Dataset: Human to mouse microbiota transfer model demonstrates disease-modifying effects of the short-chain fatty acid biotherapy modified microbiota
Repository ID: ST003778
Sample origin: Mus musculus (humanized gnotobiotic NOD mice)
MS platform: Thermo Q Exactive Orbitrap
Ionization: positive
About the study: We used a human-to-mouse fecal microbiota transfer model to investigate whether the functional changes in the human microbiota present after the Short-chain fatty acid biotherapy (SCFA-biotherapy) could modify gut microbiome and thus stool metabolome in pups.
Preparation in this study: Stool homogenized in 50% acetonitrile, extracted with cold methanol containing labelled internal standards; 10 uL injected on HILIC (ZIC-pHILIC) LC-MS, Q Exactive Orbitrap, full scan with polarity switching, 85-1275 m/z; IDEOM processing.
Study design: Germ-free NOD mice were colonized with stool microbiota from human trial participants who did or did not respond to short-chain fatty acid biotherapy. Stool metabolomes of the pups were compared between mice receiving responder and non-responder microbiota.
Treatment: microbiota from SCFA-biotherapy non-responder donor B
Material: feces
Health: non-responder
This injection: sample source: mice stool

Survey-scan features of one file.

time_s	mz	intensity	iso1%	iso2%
466	278.1131	2.0e6	-	-
466	290.1025	1.9e6	-	-
466	873.5214	1.4e6	-	-
466	410.1446	1.1e6	-	-
467	311.1605	3.7e6	-	-
467	369.1303	1.5e6	-	-
467	356.6927	1.1e6	-	-
467	207.0868	1.1e6	-	-
468	266.1025	3.9e6	-	-
468	162.0555	1.1e6	-	-
469	149.0714	1.6e6	-	-
469	437.2661	1.4e6	-	-
470	158.0816	5.6e6	-	-
470	406.1714	2.0e6	-	-
470	340.1985	1.6e6	-	-
470	282.1191	1.5e6	-	-
470	365.1381	1.2e6	-	-
470	125.0712	1.1e6	-	-
471	302.1233	5.8e6	-	-
471	206.0930	4.9e6	-	-
471	140.0822	4.3e6	-	-
471	316.1906	3.8e6	-	-
471	346.1494	1.8e6	-	-
472	394.1508	1.2e6	-	-
473	205.0978	1.6e6	-	-
473	166.0503	1.4e6	-	-
473	316.1188	1.2e6	-	-
473	294.1329	5.3e6	-	-
473	351.1683	3.9e6	-	-
473	234.0876	3.1e6	-	-
473	239.1029	3.0e6	-	-
473	324.1078	2.0e6	-	-
473	301.0869	1.5e6	-	-
474	166.0867	2.5e6	-	-
474	214.0712	2.4e6	-	-
474	210.0879	1.9e6	-	-
474	237.0979	1.4e6	-	-
474	263.0778	1.3e6	-	-
475	269.1617	4.1e6	-	-
475	198.0877	4.1e6	-	-
475	195.0769	4.0e6	-	-
475	120.0559	3.9e6	-	-
475	260.0923	2.9e6	-	-
475	221.0954	2.5e6	-	-
475	280.1398	1.9e6	-	-
475	227.0923	1.5e6	-	-
475	180.1024	1.3e6	-	-
476	236.1034	3.9e6	-	-
476	374.1440	2.2e6	-	-
476	228.1073	2.2e6	-	-
476	190.0869	1.5e6	-	-
476	217.1188	1.5e6	-	-
476	314.1408	1.3e6	-	-
476	333.1564	1.2e6	-	-
476	285.0956	1.1e6	-	-
477	293.0637	5.4e6	16	-
477	331.1982	2.6e6	27	-
477	233.1027	2.3e6	-	-
477	235.0604	2.1e6	-	-
477	238.1441	2.1e6	-	-
477	397.1636	1.3e6	-	-
478	134.0814	3.5e6	-	-
478	272.0639	1.8e6	-	-
478	194.1181	1.8e6	-	-
478	173.0927	1.3e6	-	-
479	224.0594	4.1e6	-	-
479	311.0744	1.4e6	-	-
480	111.0441	3.3e6	-	-
480	223.0606	1.2e6	-	-
481	397.2337	4.8e6	23	-
481	318.1556	3.4e6	-	-
481	245.1026	1.9e6	-	-
481	192.0519	1.9e6	-	-
482	210.0766	3.2e6	-	-
482	318.0975	2.7e6	-	-
482	132.0445	1.7e6	-	-
482	543.3874	1.1e6	-	-
483	228.1235	3.3e6	-	-
483	268.1042	2.9e6	-	-
483	414.1397	2.8e6	-	-
483	432.1506	1.6e6	-	-
483	408.2141	1.3e6	-	-
483	418.1616	4.2e6	-	-
483	128.0495	4.0e6	-	-
483	492.7968	2.1e6	-	-
483	169.0765	1.9e6	-	-
483	118.0653	1.6e6	-	-
483	220.1377	1.5e6	-	-
483	291.1339	1.4e6	-	-
483	349.1401	1.3e6	-	-
483	211.1191	1.3e6	-	-
483	701.4938	1.1e6	-	-
483	293.1497	1.1e6	-	-
484	190.1444	1.4e6	-	-
484	344.1702	1.3e6	-	-
484	397.1699	1.3e6	-	-
484	130.0865	1.2e6	-	-
484	859.4132	1.1e6	-	-
484	381.1375	1.1e6	-	-
485	405.1063	2.5e6	-	-
485	484.1220	1.6e6	-	-
485	398.1179	1.1e6	-	-
486	239.1394	5.3e6	-	-
486	290.1720	2.6e6	-	-
486	283.0793	2.4e6	-	-
486	286.1765	2.1e6	-	-
486	617.4068	2.1e6	-	-
486	236.1284	1.7e6	-	-
486	164.1074	1.6e6	-	-
486	372.1281	1.5e6	-	-
486	307.1295	1.3e6	-	-
486	449.1926	1.2e6	-	-
486	298.1649	1.2e6	-	-
486	440.1460	1.2e6	-	-
487	228.1347	4.4e6	-	-
487	377.1707	3.6e6	-	-
487	150.0917	3.1e6	-	-
487	240.0870	2.8e6	-	-
487	320.1825	2.0e6	-	-
487	315.1553	1.9e6	-	-
487	171.0850	1.7e6	-	-
487	407.2657	1.2e6	-	-
488	223.1083	4.1e6	16	-
488	258.0975	2.6e6	-	-
488	358.1494	2.1e6	-	-
488	396.2243	1.5e6	-	-
488	364.1599	1.5e6	-	-
488	376.1952	1.1e6	-	-
489	377.1936	1.3e6	-	-
489	261.1644	1.3e6	-	-
489	493.2980	1.1e6	-	-
489	341.1354	1.1e6	-	-
490	297.0948	1.2e6	-	-
490	414.1753	1.1e6	-	-
491	313.1393	5.8e6	15	-
491	226.0712	4.3e6	-	-
491	168.0660	2.0e6	-	-
491	260.0782	1.8e6	-	-
491	377.1455	1.7e6	-	-
491	202.0869	1.4e6	-	-
491	207.0753	1.2e6	-	-
491	444.2111	1.1e6	-	-
492	398.1443	4.1e6	25	-
492	239.1142	3.0e6	-	-
492	280.1283	2.6e6	-	-
492	264.0864	1.4e6	-	-
492	306.1560	2.5e6	-	-
492	232.1547	2.2e6	-	-
492	118.0865	1.2e6	-	-
492	243.1067	1.1e6	-	-
493	259.1656	3.2e6	-	-
493	294.1452	1.1e6	-	-
493	699.8583	1.1e6	-	-
494	224.0924	5.7e6	-	-
494	341.2628	1.3e6	-	-
494	250.1290	1.2e6	-	-
494	254.1140	1.1e6	-	-
495	441.1869	3.3e6	-	-
495	375.1748	2.1e6	-	-
496	322.1769	2.0e6	-	-
496	133.0974	1.3e6	-	-
497	178.0904	4.6e6	-	-
498	263.1402	2.4e6	-	-
498	264.1457	1.7e6	-	-
499	224.1398	4.3e6	-	-
499	284.1120	4.0e6	-	-
499	352.1991	2.9e6	-	-
499	278.1606	2.2e6	-	-
499	240.1349	1.3e6	-	-
500	222.0985	1.7e6	-	-
500	258.0801	1.4e6	-	-
500	237.6455	1.1e6	-	-
501	128.0821	5.9e6	-	-
501	397.1632	1.2e6	-	-
502	360.1655	5.5e6	-	-
502	282.1334	3.2e6	-	-
502	342.1189	2.4e6	-	-
502	380.1936	1.8e6	-	-
502	182.1182	1.3e6	-	-
502	187.0607	1.1e6	-	-
502	859.9136	1.1e6	-	-
502	278.0888	1.8e6	-	-
502	313.1530	1.8e6	-	-
502	294.1196	1.7e6	-	-
502	598.1774	1.5e6	-	-
502	144.9825	1.5e6	-	-
502	373.2336	1.3e6	-	-
502	248.1033	1.2e6	-	-
503	200.1036	4.4e6	-	-
503	218.0929	2.0e6	-	-
503	201.0765	1.3e6	-	-
504	268.1543	1.8e6	-	-
504	361.1697	1.3e6	-	-
504	319.1495	1.2e6	-	-
504	429.1898	1.1e6	-	-
505	300.1067	2.6e6	-	-
506	256.0648	2.5e6	-	-
506	337.1557	1.8e6	-	-
506	298.1417	1.5e6	-	-
506	474.2840	1.5e6	-	-
